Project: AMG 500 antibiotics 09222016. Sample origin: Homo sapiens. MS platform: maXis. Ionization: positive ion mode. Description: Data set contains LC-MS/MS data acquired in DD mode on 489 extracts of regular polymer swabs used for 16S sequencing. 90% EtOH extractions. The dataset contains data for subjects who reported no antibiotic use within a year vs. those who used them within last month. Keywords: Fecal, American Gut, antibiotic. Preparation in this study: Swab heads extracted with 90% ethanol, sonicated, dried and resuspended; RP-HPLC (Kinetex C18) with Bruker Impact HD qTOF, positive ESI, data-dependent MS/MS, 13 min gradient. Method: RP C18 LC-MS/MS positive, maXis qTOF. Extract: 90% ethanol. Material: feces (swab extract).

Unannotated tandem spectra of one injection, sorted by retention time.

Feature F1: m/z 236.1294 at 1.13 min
{"mz": [119.071,120.080,136.074,145.074,157.089,166.085,175.120,190.123,206.981,236.130],
 "int": [28,25,19,12,16,12,11,100,14,49]}

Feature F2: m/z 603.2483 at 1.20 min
{"mz": [97.027,99.045,117.058,127.040,143.071,145.047,185.079,203.094,204.095,221.101],
 "int": [47,14,15,19,100,17,34,46,20,19]}

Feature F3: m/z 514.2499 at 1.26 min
{"mz": [85.028,97.027,143.069,210.114,230.140,258.135,276.145,277.149,496.236,497.240],
 "int": [7,5,8,6,7,9,100,15,25,8]}

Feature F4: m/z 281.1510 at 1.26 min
{"mz": [91.056,123.114,125.025,136.078,143.064,182.074,211.150,236.152,262.124,281.152],
 "int": [16,16,31,100,15,14,31,20,69,84]}

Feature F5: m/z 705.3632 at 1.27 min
{"mz": [84.080,86.098,143.073,164.110,181.134,212.131,539.174,540.162,687.347,705.360],
 "int": [24,17,16,20,23,26,33,16,15,100]}

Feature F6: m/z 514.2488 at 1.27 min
{"mz": [97.029,132.099,143.072,230.139,248.149,258.136,276.144,277.150,496.237,497.243],
 "int": [7,4,8,5,4,11,100,12,20,4]}

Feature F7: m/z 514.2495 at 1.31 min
{"mz": [97.028,132.102,143.069,212.125,230.137,248.151,258.136,276.144,277.144,496.235],
 "int": [21,12,8,9,22,9,18,100,8,25]}

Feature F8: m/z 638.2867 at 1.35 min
{"mz": [97.026,117.055,127.037,143.070,203.090,204.091,221.099,330.111,363.126,463.174],
 "int": [40,17,18,100,48,16,65,39,14,13]}

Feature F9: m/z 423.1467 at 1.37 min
{"mz": [127.081,136.078,139.018,185.026,212.241,237.083,241.156,330.106,403.429,423.150],
 "int": [9,10,7,7,7,11,7,12,8,100]}

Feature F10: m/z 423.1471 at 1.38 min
{"mz": [82.066,175.127,183.161,235.047,330.111,368.217,375.209,421.172,421.213,423.148],
 "int": [13,13,12,13,16,12,13,13,12,100]}

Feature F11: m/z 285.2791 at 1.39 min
{"mz": [97.100,99.112,106.072,142.121,149.130,153.130,167.090,173.150,239.141,249.080],
 "int": [71,68,58,68,83,100,75,75,75,64]}

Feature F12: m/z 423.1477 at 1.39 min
{"mz": [181.995,190.106,243.133,292.140,310.073,313.215,330.109,357.253,369.203,423.145],
 "int": [9,10,9,11,10,10,24,10,13,100]}

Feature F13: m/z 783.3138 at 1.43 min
{"mz": [85.027,127.038,143.072,144.074,185.081,203.091,221.104,222.103,324.127,342.135],
 "int": [35,12,59,14,36,100,27,16,13,25]}

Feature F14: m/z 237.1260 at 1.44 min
{"mz": [85.026,118.065,119.075,120.079,148.109,165.106,172.107,190.122,191.122,197.140],
 "int": [18,18,77,28,16,18,19,100,27,16]}

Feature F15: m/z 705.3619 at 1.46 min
{"mz": [143.071,173.013,178.031,212.126,229.158,272.063,539.169,669.351,687.356,705.361],
 "int": [29,19,16,17,37,14,34,24,33,100]}

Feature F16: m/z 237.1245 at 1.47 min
{"mz": [118.064,119.072,120.079,148.114,166.086,172.112,175.124,190.123,191.124,237.127],
 "int": [12,23,31,8,26,13,30,100,20,19]}

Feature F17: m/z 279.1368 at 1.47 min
{"mz": [109.077,116.070,133.074,136.073,155.076,156.085,162.042,201.048,232.172,279.134],
 "int": [10,100,11,49,11,12,12,14,10,27]}

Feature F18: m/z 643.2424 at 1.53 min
{"mz": [201.008,276.225,370.165,423.150,463.178,524.202,530.765,546.059,583.208,643.240],
 "int": [4,4,5,11,8,4,4,4,6,100]}

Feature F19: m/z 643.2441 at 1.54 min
{"mz": [203.055,266.083,367.039,423.156,463.178,465.189,509.091,515.856,640.242,643.243],
 "int": [5,4,4,9,12,4,5,5,5,100]}

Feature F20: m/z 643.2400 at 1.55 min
{"mz": [183.015,330.113,381.066,424.145,463.178,540.180,583.220,625.230,641.224,643.243],
 "int": [5,4,5,4,17,4,10,4,4,100]}

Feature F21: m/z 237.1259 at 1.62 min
{"mz": [87.068,118.064,119.072,120.079,136.075,166.084,172.939,190.122,191.126,237.129],
 "int": [7,16,12,13,8,11,6,100,10,21]}

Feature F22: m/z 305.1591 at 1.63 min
{"mz": [84.081,113.061,157.133,159.108,185.130,189.161,190.067,281.206,286.196,305.157],
 "int": [22,21,20,18,13,13,15,22,13,100]}

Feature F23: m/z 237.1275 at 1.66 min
{"mz": [91.058,119.072,120.079,131.049,151.121,166.086,172.111,190.123,191.126,237.127],
 "int": [12,14,7,5,5,14,8,100,14,9]}

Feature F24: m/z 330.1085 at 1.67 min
{"mz": [101.007,155.082,186.116,211.058,231.067,240.075,311.174,321.106,328.232,330.105],
 "int": [20,24,35,27,44,36,21,30,35,100]}

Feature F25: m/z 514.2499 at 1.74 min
{"mz": [86.098,143.068,161.067,210.111,212.129,230.140,258.131,276.144,277.149,496.235],
 "int": [4,4,4,5,4,14,7,100,4,14]}

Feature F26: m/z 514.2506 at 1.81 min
{"mz": [113.061,145.051,210.113,212.131,230.140,248.146,258.136,276.144,277.147,496.234],
 "int": [4,3,5,7,10,8,13,100,11,22]}

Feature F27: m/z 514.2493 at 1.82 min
{"mz": [97.027,132.105,143.070,230.136,258.136,276.145,277.149,294.156,496.236,497.239],
 "int": [4,4,5,15,9,100,14,4,13,5]}

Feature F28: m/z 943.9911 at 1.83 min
{"mz": [97.030,163.062,175.029,203.094,221.102,262.011,403.884,638.108,643.237,943.991],
 "int": [43,24,18,40,56,15,19,16,16,100]}

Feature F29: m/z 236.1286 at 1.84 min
{"mz": [84.079,86.098,118.066,119.073,166.090,172.110,190.124,191.127,227.152,236.130],
 "int": [5,8,7,19,9,5,100,10,5,51]}

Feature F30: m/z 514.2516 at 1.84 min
{"mz": [81.033,103.036,143.073,212.128,230.138,258.134,276.146,277.148,496.241,497.251],
 "int": [5,5,10,6,6,8,100,14,27,6]}

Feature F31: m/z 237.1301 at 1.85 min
{"mz": [119.075,120.079,158.099,166.092,172.067,172.113,190.123,191.125,221.069,237.129],
 "int": [37,15,7,12,7,13,100,9,8,11]}

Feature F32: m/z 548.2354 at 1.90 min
{"mz": [85.028,118.052,120.085,205.059,215.048,264.120,282.124,310.129,511.026,530.230],
 "int": [15,20,25,18,16,30,17,100,17,14]}

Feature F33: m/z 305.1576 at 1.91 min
{"mz": [157.139,158.133,167.108,187.106,188.085,190.066,287.105,301.052,303.278,305.155],
 "int": [19,22,21,26,24,21,21,21,20,100]}

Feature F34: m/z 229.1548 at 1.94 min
{"mz": [81.071,83.059,86.094,114.975,116.070,117.078,118.087,151.139,207.156,218.052],
 "int": [8,8,37,8,100,11,9,10,9,8]}

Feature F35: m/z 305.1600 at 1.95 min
{"mz": [86.092,133.062,144.013,170.046,173.097,187.145,203.133,227.081,303.206,305.158],
 "int": [13,11,10,8,13,11,12,9,9,100]}

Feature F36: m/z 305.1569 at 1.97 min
{"mz": [86.095,104.100,105.071,128.046,132.100,160.121,169.038,187.110,236.111,305.159],
 "int": [10,12,12,11,18,11,11,17,12,100]}

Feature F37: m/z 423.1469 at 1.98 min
{"mz": [85.029,89.056,111.979,140.051,158.086,240.082,302.169,330.093,375.212,423.147],
 "int": [10,7,7,7,9,8,13,7,14,100]}

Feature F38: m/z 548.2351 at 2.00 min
{"mz": [95.047,166.088,167.071,185.075,292.120,310.128,311.129,494.177,530.229,548.240],
 "int": [13,18,13,20,32,100,14,15,18,14]}

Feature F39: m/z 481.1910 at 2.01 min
{"mz": [107.050,171.026,233.084,251.155,261.095,278.037,283.083,342.155,423.163,481.189],
 "int": [18,15,15,16,20,14,14,14,16,100]}

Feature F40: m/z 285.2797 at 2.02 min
{"mz": [85.103,86.094,89.059,90.059,117.095,126.139,127.040,129.094,136.076,285.283],
 "int": [35,25,47,26,20,25,19,24,21,100]}

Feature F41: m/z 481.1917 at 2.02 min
{"mz": [97.027,147.092,153.099,215.970,261.088,289.063,298.077,316.113,405.080,481.190],
 "int": [10,12,9,10,23,9,11,10,8,100]}

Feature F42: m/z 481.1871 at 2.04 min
{"mz": [164.997,261.095,298.124,306.146,310.953,354.080,359.188,411.141,445.050,481.192],
 "int": [7,13,12,9,9,8,9,8,8,100]}

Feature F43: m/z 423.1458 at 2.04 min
{"mz": [119.117,156.996,161.131,206.044,294.995,302.171,331.220,333.922,365.156,423.151],
 "int": [13,13,15,13,13,17,16,14,13,100]}

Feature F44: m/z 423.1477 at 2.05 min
{"mz": [126.059,177.105,190.054,227.195,243.106,302.177,330.120,406.166,421.168,423.146],
 "int": [18,19,19,19,20,20,34,19,26,100]}

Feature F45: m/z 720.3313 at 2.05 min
{"mz": [97.027,143.072,244.125,262.129,263.132,482.221,557.143,702.308,703.333,720.333],
 "int": [19,21,19,100,20,31,16,15,23,43]}

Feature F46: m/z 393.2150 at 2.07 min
{"mz": [84.081,143.078,149.023,151.026,196.033,213.029,234.955,309.181,332.668,357.205],
 "int": [64,100,85,63,71,81,83,71,88,88]}

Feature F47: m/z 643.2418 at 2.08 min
{"mz": [85.028,144.084,292.112,423.145,463.181,464.176,523.186,640.229,641.259,643.240],
 "int": [3,3,3,11,4,4,3,4,7,100]}

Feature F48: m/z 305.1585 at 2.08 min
{"mz": [86.106,123.044,132.100,159.117,169.135,187.106,213.166,245.037,285.169,305.156],
 "int": [13,12,19,23,11,23,13,13,12,100]}

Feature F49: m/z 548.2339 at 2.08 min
{"mz": [97.029,120.084,127.042,143.053,161.068,274.110,292.118,310.130,311.127,530.228],
 "int": [10,11,19,12,11,13,15,100,20,26]}

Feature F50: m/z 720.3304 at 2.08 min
{"mz": [130.088,244.117,262.129,263.130,280.141,307.081,482.225,702.321,703.328,720.324],
 "int": [8,8,100,19,12,7,19,28,14,40]}

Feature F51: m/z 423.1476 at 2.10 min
{"mz": [116.066,120.083,202.097,219.127,303.175,316.186,367.211,375.227,421.263,423.147],
 "int": [15,16,16,15,28,17,21,16,21,100]}

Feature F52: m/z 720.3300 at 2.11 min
{"mz": [85.026,143.072,164.073,196.099,262.131,263.133,275.116,702.321,703.349,720.324],
 "int": [17,32,10,15,100,23,10,73,15,45]}

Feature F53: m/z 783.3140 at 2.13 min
{"mz": [85.027,97.030,111.045,127.037,143.071,145.052,185.080,203.090,221.103,383.155],
 "int": [26,10,15,9,32,21,13,80,100,10]}

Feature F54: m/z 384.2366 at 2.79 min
{"mz": [80.054,87.044,89.059,90.062,102.068,124.080,133.087,146.094,164.106,177.111],
 "int": [12,9,100,6,18,14,63,7,7,19]}

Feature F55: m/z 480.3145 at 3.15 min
{"mz": [353.250,380.332,381.336,382.348,383.351,398.341,400.356,478.302,480.314],
 "int": [4,37,10,100,20,12,5,29,11]}

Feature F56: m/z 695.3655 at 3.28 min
{"mz": [162.091,180.103,208.097,252.123,253.128,280.118,281.121,343.167,344.169,405.201],
 "int": [6,3,12,16,3,100,13,19,5,8]}

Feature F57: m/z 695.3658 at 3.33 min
{"mz": [162.093,208.097,252.123,280.118,281.121,301.155,343.166,344.168,405.204,591.318],
 "int": [7,13,15,100,14,4,22,6,9,5]}

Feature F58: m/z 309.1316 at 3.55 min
{"mz": [79.055,117.090,121.102,123.116,125.097,130.063,249.110,290.210,300.207,309.133],
 "int": [19,17,15,19,20,14,17,16,19,100]}

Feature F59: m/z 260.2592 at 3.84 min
{"mz": [81.067,93.068,95.086,148.114,191.144,198.218,212.236,224.237,242.246,260.259],
 "int": [11,7,35,9,10,7,23,23,100,89]}

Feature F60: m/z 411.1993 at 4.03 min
{"mz": [79.052,147.117,149.134,289.179,291.156,349.198,351.179,352.183,409.220,411.201],
 "int": [3,3,7,3,5,4,23,5,19,100]}

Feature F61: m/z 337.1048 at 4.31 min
{"mz": [95.086,143.087,167.088,173.134,179.089,181.101,188.152,213.162,335.218,337.108],
 "int": [18,14,13,17,18,15,16,25,19,100]}

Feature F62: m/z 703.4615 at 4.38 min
{"mz": [159.118,213.165,225.165,285.186,337.254,355.264,356.268,357.277,373.274,374.282],
 "int": [8,11,12,10,25,100,21,9,73,10]}

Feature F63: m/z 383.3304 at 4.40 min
{"mz": [95.086,109.103,135.116,147.119,189.164,201.162,255.207,365.336,381.197,383.333],
 "int": [22,18,19,31,27,18,16,19,18,100]}

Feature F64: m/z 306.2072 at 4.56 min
{"mz": [146.102,172.106,173.082,174.089,214.126,229.147,230.152,244.171,245.174,306.208],
 "int": [4,3,4,7,11,39,6,100,21,63]}

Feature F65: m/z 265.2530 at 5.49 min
{"mz": [81.070,83.085,95.085,97.101,109.101,121.101,135.117,149.134,247.242,265.254],
 "int": [9,15,17,10,8,12,9,9,42,100]}

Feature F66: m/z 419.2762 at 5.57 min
{"mz": [122.062,123.120,137.060,181.155,207.107,239.197,403.246,417.299,417.339,419.278],
 "int": [2,2,10,2,2,2,2,2,6,100]}

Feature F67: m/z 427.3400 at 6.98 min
{"mz": [81.071,97.100,103.052,120.080,149.132,165.090,166.085,425.297,425.342,427.340],
 "int": [1,1,1,10,1,2,6,1,3,100]}

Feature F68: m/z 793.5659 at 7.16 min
{"mz": [89.060,133.086,177.114,221.139,772.585,789.608,790.616,791.521,791.621,793.565],
 "int": [2,1,1,1,1,2,2,1,1,100]}

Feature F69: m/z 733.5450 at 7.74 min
{"mz": [95.085,115.076,117.090,175.131,233.175,370.356,570.511,730.598,731.527,733.543],
 "int": [3,2,8,6,4,3,4,4,30,100]}

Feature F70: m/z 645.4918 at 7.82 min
{"mz": [119.086,135.117,151.148,157.127,343.342,403.355,642.544,643.440,643.545,645.492],
 "int": [1,1,1,1,1,1,2,14,1,100]}

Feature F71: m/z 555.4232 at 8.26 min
{"mz": [83.085,95.085,97.101,105.069,109.100,119.085,123.116,145.101,536.509,555.424],
 "int": [2,3,3,2,2,3,3,3,3,100]}

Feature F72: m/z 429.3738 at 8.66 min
{"mz": [95.085,121.104,137.095,165.090,167.071,203.107,203.128,205.122,427.300,429.376],
 "int": [20,18,26,79,30,23,21,23,20,100]}

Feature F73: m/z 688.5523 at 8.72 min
{"mz": [201.163,215.179,311.291,321.258,339.268,414.300,415.302,685.525,686.521,686.578],
 "int": [13,8,8,7,11,100,26,8,6,8]}

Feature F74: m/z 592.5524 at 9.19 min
{"mz": [83.086,95.084,123.117,295.211,547.487,571.515,573.521,589.517,590.520,592.551],
 "int": [6,5,4,6,4,4,5,18,8,100]}

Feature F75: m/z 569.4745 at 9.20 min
{"mz": [97.100,266.286,268.265,284.294,534.522,552.535,553.542,567.403,567.469,569.476],
 "int": [5,8,3,7,3,20,8,3,4,100]}

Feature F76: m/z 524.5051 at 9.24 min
{"mz": [95.083,97.103,110.106,250.255,264.266,268.266,488.481,489.497,505.877,506.496],
 "int": [14,8,8,100,17,10,8,8,8,33]}

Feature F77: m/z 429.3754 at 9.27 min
{"mz": [162.067,163.115,164.082,165.091,166.094,191.110,201.131,205.122,219.141,429.373],
 "int": [9,10,18,100,10,8,10,20,12,81]}

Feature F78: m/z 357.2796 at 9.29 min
{"mz": [105.069,109.099,119.083,121.099,135.117,161.138,215.176,221.160,247.164,357.283],
 "int": [13,14,13,15,27,12,24,12,11,100]}

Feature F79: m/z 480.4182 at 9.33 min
{"mz": [81.070,98.983,116.994,183.048,267.168,283.247,295.268,441.371,456.499,477.422],
 "int": [4,100,10,5,6,5,4,5,6,7]}

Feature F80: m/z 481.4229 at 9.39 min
{"mz": [98.984,124.095,165.089,174.139,175.074,229.182,243.200,479.316,479.783,481.423],
 "int": [71,9,8,10,7,7,8,9,8,100]}

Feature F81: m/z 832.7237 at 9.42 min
{"mz": [115.110,117.092,173.155,175.133,283.264,311.297,312.300,829.556,829.616,832.725],
 "int": [4,3,4,2,17,10,4,2,2,100]}

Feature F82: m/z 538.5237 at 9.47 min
{"mz": [102.129,264.268,265.272,266.273,273.109,282.277,283.278,502.503,520.506,521.513],
 "int": [4,100,10,4,5,15,7,8,25,10]}

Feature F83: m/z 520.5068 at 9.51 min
{"mz": [252.269,256.266,264.268,265.270,282.281,283.284,490.491,502.490,520.513],
 "int": [12,4,100,13,13,4,4,3,20]}

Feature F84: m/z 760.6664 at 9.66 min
{"mz": [95.089,252.130,283.263,284.266,311.294,312.295,744.654,758.602,760.667],
 "int": [6,3,91,20,100,22,3,4,38]}

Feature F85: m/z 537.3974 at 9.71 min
{"mz": [96.091,98.984,107.086,177.053,264.268,265.255,282.286,311.302,522.520,537.394],
 "int": [4,4,4,5,19,5,6,6,5,100]}

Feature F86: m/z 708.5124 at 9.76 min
{"mz": [251.043,327.076,383.142,439.200,495.266,496.264,551.325,607.393,663.452,664.456],
 "int": [24,35,13,31,81,11,42,36,100,48]}

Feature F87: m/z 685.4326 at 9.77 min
{"mz": [147.117,251.048,329.083,329.182,341.327,440.205,613.524,664.468,665.404,685.437],
 "int": [3,2,3,3,2,5,2,3,2,100]}

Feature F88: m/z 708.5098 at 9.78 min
{"mz": [251.046,327.079,439.203,495.264,496.266,551.328,607.391,663.453,664.464,708.507],
 "int": [20,38,39,100,28,34,31,90,57,24]}

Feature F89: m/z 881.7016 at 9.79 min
{"mz": [145.100,272.209,311.268,311.389,597.442,654.353,877.756,879.056,879.761,881.706],
 "int": [2,2,1,2,2,2,3,2,2,100]}

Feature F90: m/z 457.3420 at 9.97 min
{"mz": [123.113,155.064,161.124,204.173,289.153,411.274,454.400,455.358,455.435,457.346],
 "int": [7,5,8,5,7,5,5,6,17,100]}

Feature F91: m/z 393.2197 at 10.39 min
{"mz": [149.028,164.874,226.889,311.164,327.166,329.175,336.800,347.187,365.201,367.831],
 "int": [23,17,18,14,24,46,21,100,30,15]}

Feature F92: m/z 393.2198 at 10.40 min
{"mz": [164.998,179.053,254.885,307.132,325.149,329.176,347.188,348.195,365.198,370.202],
 "int": [27,17,18,23,27,19,100,43,31,26]}

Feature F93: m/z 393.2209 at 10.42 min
{"mz": [145.000,165.034,307.133,311.172,325.149,329.179,330.191,345.193,347.187,365.195],
 "int": [25,18,20,25,29,70,23,19,100,32]}

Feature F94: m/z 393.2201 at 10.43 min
{"mz": [138.984,149.022,160.979,253.062,311.174,327.160,329.181,347.191,348.192,365.194],
 "int": [16,26,20,17,19,32,59,100,20,31]}

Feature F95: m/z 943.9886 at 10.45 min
{"mz": [210.136,279.954,282.887,336.813,685.068,702.789,835.338,867.511,886.204,943.993],
 "int": [8,10,10,13,9,12,11,8,8,100]}

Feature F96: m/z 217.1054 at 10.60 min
{"mz": [123.122,138.879,153.939,154.988,173.081,181.098,192.992,198.188,204.932,217.106],
 "int": [10,10,14,11,16,12,16,12,11,100]}

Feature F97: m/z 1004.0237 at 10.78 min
{"mz": [83.020,171.117,203.969,236.916,341.809,788.267,922.019,943.981,944.989,995.959],
 "int": [10,9,10,9,13,12,11,100,37,8]}

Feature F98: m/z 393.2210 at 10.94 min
{"mz": [149.022,215.011,229.046,328.161,329.179,345.184,347.188,348.190,365.198,370.209],
 "int": [30,21,28,26,43,23,100,59,59,20]}

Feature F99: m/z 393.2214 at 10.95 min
{"mz": [149.022,202.006,307.132,328.170,329.184,345.178,347.189,348.186,351.887,365.203],
 "int": [33,21,17,16,48,18,100,47,17,67]}

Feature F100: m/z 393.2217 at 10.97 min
{"mz": [144.996,149.023,281.127,325.149,329.177,345.189,347.191,348.183,356.227,374.778],
 "int": [12,48,13,15,53,12,100,14,11,13]}
